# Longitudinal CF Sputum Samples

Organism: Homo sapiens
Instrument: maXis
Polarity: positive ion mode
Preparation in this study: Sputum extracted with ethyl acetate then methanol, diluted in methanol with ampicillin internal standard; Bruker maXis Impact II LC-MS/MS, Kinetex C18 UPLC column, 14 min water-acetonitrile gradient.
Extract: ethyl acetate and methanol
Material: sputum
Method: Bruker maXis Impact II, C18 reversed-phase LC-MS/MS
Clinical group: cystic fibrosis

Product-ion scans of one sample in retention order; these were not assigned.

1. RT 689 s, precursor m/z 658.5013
109.108 32
112.150 20
151.111 19
179.139 26
180.125 19
182.084 17
189.054 22
192.138 34
193.132 21
194.157 31
209.084 18
225.079 64
227.103 26
227.202 22
237.122 29
255.118 24
265.126 61
288.203 19
357.189 31
370.234 21
373.236 21
380.301 19
391.183 24
416.274 17
434.252 50
434.307 30
437.216 25
457.359 18
500.374 19
544.359 89
546.375 285
547.376 49
601.428 20
656.490 147
656.622 21
658.502 999

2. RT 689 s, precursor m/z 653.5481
97.083 63
121.068 55
133.068 50
161.132 81
163.112 57
163.134 51
184.068 46
190.119 93
192.139 149
192.210 84
218.116 158
220.142 49
236.128 58
237.135 63
262.109 130
263.089 49
264.123 999
265.124 103
265.147 73
277.248 71
280.125 48
282.133 475
305.183 48
340.283 61
352.327 49
380.316 60
392.236 64
432.232 112
544.359 82
577.620 46

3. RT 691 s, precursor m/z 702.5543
87.103 78
109.112 85
123.046 64
123.083 70
125.006 67
137.063 80
147.115 65
163.075 63
163.152 55
177.090 109
184.073 999
185.082 171
193.121 62
261.188 63
264.274 116
265.177 78
266.276 61
279.273 62
295.187 85
325.158 62
333.200 86
337.234 184
337.276 136
339.291 261
340.285 147
361.269 100
364.261 332
367.251 60
404.355 111
425.314 61
522.531 80
523.532 72
564.527 71
564.571 56
594.501 73
641.521 85

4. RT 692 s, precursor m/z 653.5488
163.114 103
170.116 65
171.077 63
175.119 46
190.127 47
192.143 155
193.157 70
195.142 51
218.123 53
222.053 39
236.140 95
237.130 131
264.124 999
265.123 93
282.138 236
307.153 46
370.257 79
394.254 59
482.397 62
525.319 38
546.380 61

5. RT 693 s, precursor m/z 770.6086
87.102 40
97.102 39
120.967 52
146.004 55
164.007 222
176.999 49
184.075 999
185.076 39
207.133 34
232.091 38
362.268 44
463.215 46
564.542 60
585.516 38
598.516 39
627.547 92
628.519 48
631.501 112
631.557 91
632.510 48
635.974 31
666.533 47
707.509 78
709.494 53
710.516 29
711.534 93
725.438 30
729.485 163
729.595 42
730.490 50
734.567 34
767.579 28
768.492 118
768.585 73
770.608 41

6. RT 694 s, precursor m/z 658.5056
151.074 26
165.122 20
168.145 35
195.069 26
195.105 17
197.074 28
205.010 19
207.063 57
218.119 22
223.105 23
224.099 20
225.082 19
227.093 58
242.112 18
264.130 103
269.102 28
282.136 19
283.257 20
295.140 22
304.132 23
325.122 17
369.190 20
384.177 26
434.258 42
437.378 22
488.320 19
490.313 29
539.312 23
546.380 216
546.580 25
547.381 74
547.523 18
553.439 22
575.618 18
592.213 21
658.501 999

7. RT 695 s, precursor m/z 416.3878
136.102 45
138.114 46
150.093 351
150.121 44
151.103 90
152.110 57
153.064 117
166.070 43
199.064 38
202.255 39
250.169 58
317.151 34
416.393 999

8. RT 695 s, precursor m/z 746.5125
86.100 40
105.073 40
107.086 41
121.107 80
123.122 95
131.090 50
146.984 39
164.008 84
184.076 999
279.266 98
292.297 56
361.267 49
387.286 65
415.245 46
463.213 41
481.221 41
546.476 44
583.509 110
585.450 42
586.552 40
603.526 82
605.553 369
606.493 58
606.555 116
622.479 43
623.535 41
630.482 39
688.513 43
689.512 54
703.466 330
704.471 103
705.473 39
709.387 519
710.391 91
743.529 107
746.514 250

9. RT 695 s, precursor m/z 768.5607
77.046 86
120.969 65
123.122 99
139.156 59
146.001 46
147.987 56
164.010 207
184.075 999
195.003 87
227.148 46
295.239 84
393.140 55
406.336 65
424.427 51
433.373 48
435.226 67
515.269 56
537.379 49
563.530 104
577.519 52
584.519 94
600.499 66
605.550 70
606.575 48
625.521 48
626.520 78
627.532 155
629.547 91
641.531 80
667.528 60
667.608 56
709.506 92
724.498 53
729.480 138
729.855 51
766.591 104

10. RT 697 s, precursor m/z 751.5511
95.091 39
118.077 36
131.092 35
159.121 52
164.014 67
181.124 47
184.073 203
185.077 54
186.083 51
217.121 39
229.203 51
307.297 35
311.236 34
320.141 36
330.272 43
361.273 333
362.278 94
363.293 56
387.288 164
389.308 46
390.277 55
392.293 67
551.503 37
571.467 81
609.534 43
695.446 40
704.476 59
709.385 999
710.391 402
710.539 45
711.385 658
711.498 43
712.268 35
712.387 165
748.522 69
749.528 52

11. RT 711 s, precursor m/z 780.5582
107.087 77
146.986 258
147.115 56
161.129 68
184.075 999
184.104 57
184.130 98
221.078 78
259.247 78
340.286 59
363.288 126
389.307 90
466.323 79
503.333 113
508.396 80
526.394 73
575.501 123
576.515 52
597.483 88
599.498 127
635.548 64
639.561 65
721.477 200
722.485 57
722.592 62
723.490 116
757.571 56

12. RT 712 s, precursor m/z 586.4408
181.091 52
240.118 72
282.293 45
324.199 65
362.194 162
364.198 74
418.216 46
418.257 326
419.257 152
474.309 999
475.316 195
476.317 122
487.289 53
530.374 291
531.383 105
532.373 57

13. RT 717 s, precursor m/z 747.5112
81.082 49
120.968 92
123.116 69
135.119 61
139.146 54
159.126 51
163.111 58
164.008 299
179.074 55
184.074 999
217.201 55
265.258 95
267.260 73
271.261 50
279.262 64
307.263 48
361.269 244
362.274 63
387.287 107
390.268 64
463.217 119
509.387 51
583.502 58
584.512 68
605.487 296
605.549 310
606.551 91
607.556 121
609.515 54
669.475 55
703.470 278
704.473 156
705.501 57
707.492 50
722.431 55
747.503 159

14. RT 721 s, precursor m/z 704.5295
86.099 131
121.101 92
140.093 66
155.010 109
181.159 66
184.074 999
184.107 62
185.078 113
191.183 54
207.128 82
266.282 138
323.178 63
323.302 77
337.266 69
339.288 280
342.009 61
355.063 68
362.266 61
364.263 126
419.354 57
611.319 71

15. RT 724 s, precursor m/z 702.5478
109.100 50
121.101 125
125.000 67
146.984 154
161.139 48
181.081 78
184.073 999
185.078 87
190.134 54
211.199 67
221.220 50
237.168 46
244.148 50
261.256 46
263.273 48
279.271 43
280.294 56
284.296 54
310.145 50
313.263 56
337.264 42
339.291 156
341.291 42
366.273 47
376.257 42
421.229 39
517.416 62
561.513 65
594.502 44
645.367 54
646.367 82
647.391 55
700.539 44

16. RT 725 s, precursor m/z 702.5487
99.084 49
107.090 105
109.066 94
109.102 69
125.131 54
157.121 49
165.087 49
169.084 63
184.075 999
185.074 84
281.091 64
306.303 61
313.263 44
336.238 47
337.277 66
339.289 164
340.292 93
364.245 69
406.267 61
451.293 60
483.375 57
490.331 49
495.438 49
517.177 63
563.522 115
645.387 61
646.370 48
647.369 51
696.648 49
699.613 58
702.547 57

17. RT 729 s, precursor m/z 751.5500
86.100 204
105.100 88
117.072 67
119.089 175
121.103 68
137.095 77
146.006 131
146.988 81
147.114 81
164.020 70
178.121 70
184.077 312
185.131 135
203.177 136
223.149 74
292.298 76
302.296 68
340.299 77
359.255 79
361.275 999
362.275 95
363.288 216
387.285 132
388.292 118
389.308 117
390.273 75
464.219 64
571.458 65
607.498 72
610.535 196
705.476 75
709.358 68
709.498 106
710.526 111
748.514 70
749.501 68

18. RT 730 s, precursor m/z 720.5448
105.076 67
107.086 44
113.092 67
121.104 63
129.084 109
149.097 40
165.171 48
184.074 999
185.083 129
189.127 51
203.179 41
213.108 51
217.061 49
253.109 60
265.247 55
266.283 76
269.233 69
301.049 48
339.282 48
361.272 314
362.279 50
391.268 53
438.307 58
458.397 44
480.328 51
481.284 65
548.388 42
577.534 73
583.515 89
601.441 45
609.406 39
688.507 57
720.541 218

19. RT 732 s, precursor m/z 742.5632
86.103 72
109.108 86
111.084 74
120.967 67
159.119 67
164.012 71
164.152 57
171.117 66
184.075 999
185.080 137
213.052 60
263.239 70
279.203 46
282.275 70
284.119 66
293.260 40
321.277 46
439.289 54
463.226 53
465.244 63
481.333 56
520.415 44
556.498 81
599.517 48
601.510 176
602.507 92
603.541 130
605.489 147
605.553 210
681.496 74
683.486 120
697.474 42
703.471 314
739.487 135
740.497 51
742.570 122

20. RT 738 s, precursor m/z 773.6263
101.062 66
112.088 70
139.114 66
158.977 79
164.012 394
165.009 68
180.053 71
182.130 79
184.073 999
184.176 70
185.074 152
186.081 57
195.005 56
226.117 57
234.186 71
267.079 59
267.272 79
279.086 59
291.179 53
361.201 75
361.272 92
387.337 66
392.280 64
401.232 53
463.215 107
564.536 64
578.519 67
611.541 59
631.501 91
715.526 52
729.477 172
730.491 165
731.515 90
770.606 124
771.518 123
771.606 59

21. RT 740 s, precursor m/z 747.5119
120.969 51
121.096 39
123.086 86
135.134 59
153.070 41
161.135 52
164.009 230
176.997 45
184.073 999
185.082 69
188.150 40
203.182 70
221.148 44
253.098 34
269.235 42
278.156 44
279.270 51
296.237 36
361.269 55
387.289 92
463.224 103
505.310 40
508.365 37
583.507 37
604.557 35
605.487 107
605.538 120
605.570 106
606.547 75
623.492 41
703.464 126
704.476 125
705.471 76
706.506 37
707.487 39
747.519 78

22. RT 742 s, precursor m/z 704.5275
125.002 131
135.046 50
167.142 94
184.072 999
185.078 160
223.062 78
279.262 97
309.285 48
311.251 73
339.284 143
360.128 63
427.294 58
430.107 54
489.394 82
563.541 58
643.517 61
704.517 54

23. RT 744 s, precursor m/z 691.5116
118.066 62
165.066 81
171.055 66
184.075 412
185.077 101
241.067 100
242.076 65
284.177 62
289.066 65
438.274 49
577.391 50
578.520 61
579.394 257
580.378 70
631.477 51
689.497 526
691.510 999

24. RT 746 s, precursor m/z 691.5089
124.998 62
184.075 255
241.074 49
265.179 36
293.126 43
293.167 43
294.288 39
315.220 47
331.252 38
467.275 41
502.291 35
574.336 51
577.370 59
579.371 116
579.424 64
580.381 38
581.393 39
689.497 266
691.511 999

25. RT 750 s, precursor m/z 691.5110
124.091 64
137.062 52
184.073 223
209.024 38
241.071 78
255.270 58
275.228 36
346.252 64
386.138 36
411.196 39
445.247 38
509.405 47
517.222 49
533.366 57
559.382 42
577.353 130
579.386 133
589.415 46
605.124 35
611.387 54
630.507 34
634.426 42
641.597 37
689.492 419
689.616 58
691.509 999

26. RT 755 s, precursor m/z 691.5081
109.029 64
137.097 60
165.092 76
184.076 352
209.077 69
222.153 68
241.072 82
242.084 72
391.164 67
435.273 59
449.240 52
465.229 58
477.316 61
577.359 242
579.385 129
582.388 64
586.463 63
689.401 67
689.498 999
691.512 649

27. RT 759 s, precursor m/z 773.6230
95.091 34
111.081 45
123.086 46
138.981 35
148.126 54
164.007 132
184.074 999
186.076 28
194.998 40
196.000 37
267.264 27
281.266 30
294.136 36
305.285 43
335.220 50
361.274 59
387.277 28
463.222 41
483.370 31
491.235 43
610.528 33
628.571 31
629.549 60
631.493 87
631.547 28
632.504 150
633.765 28
634.619 34
687.523 39
729.494 109
730.488 72
731.503 74
769.578 30
770.484 35
770.609 71
771.548 32

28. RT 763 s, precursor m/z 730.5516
87.105 88
97.104 62
146.987 103
164.011 73
184.074 999
204.184 78
258.120 70
307.300 72
337.280 55
339.287 356
340.287 90
363.297 95
392.293 82
496.331 51
543.417 52
545.448 62
546.463 62
565.535 57
585.448 63
587.524 56
664.506 53
728.548 55
728.878 76

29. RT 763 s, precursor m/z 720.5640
125.008 76
161.096 59
184.076 999
185.077 49
237.156 49
242.994 66
269.225 45
275.136 69
279.266 66
361.275 247
432.371 43
577.509 114
579.517 66
602.662 47
681.513 49
706.502 40

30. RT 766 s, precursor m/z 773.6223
86.098 33
91.061 35
109.105 48
143.085 41
164.011 122
184.074 999
185.075 52
188.118 31
199.155 47
239.232 50
242.211 37
308.319 33
369.222 44
420.276 33
459.406 40
464.217 34
469.159 45
586.523 50
610.512 49
611.543 48
630.545 38
631.501 42
632.492 95
632.557 35
633.513 45
710.505 50
725.552 39
729.471 103
729.513 81
730.474 55
731.500 50
732.497 47
769.584 59
770.605 73
771.599 72
773.623 63
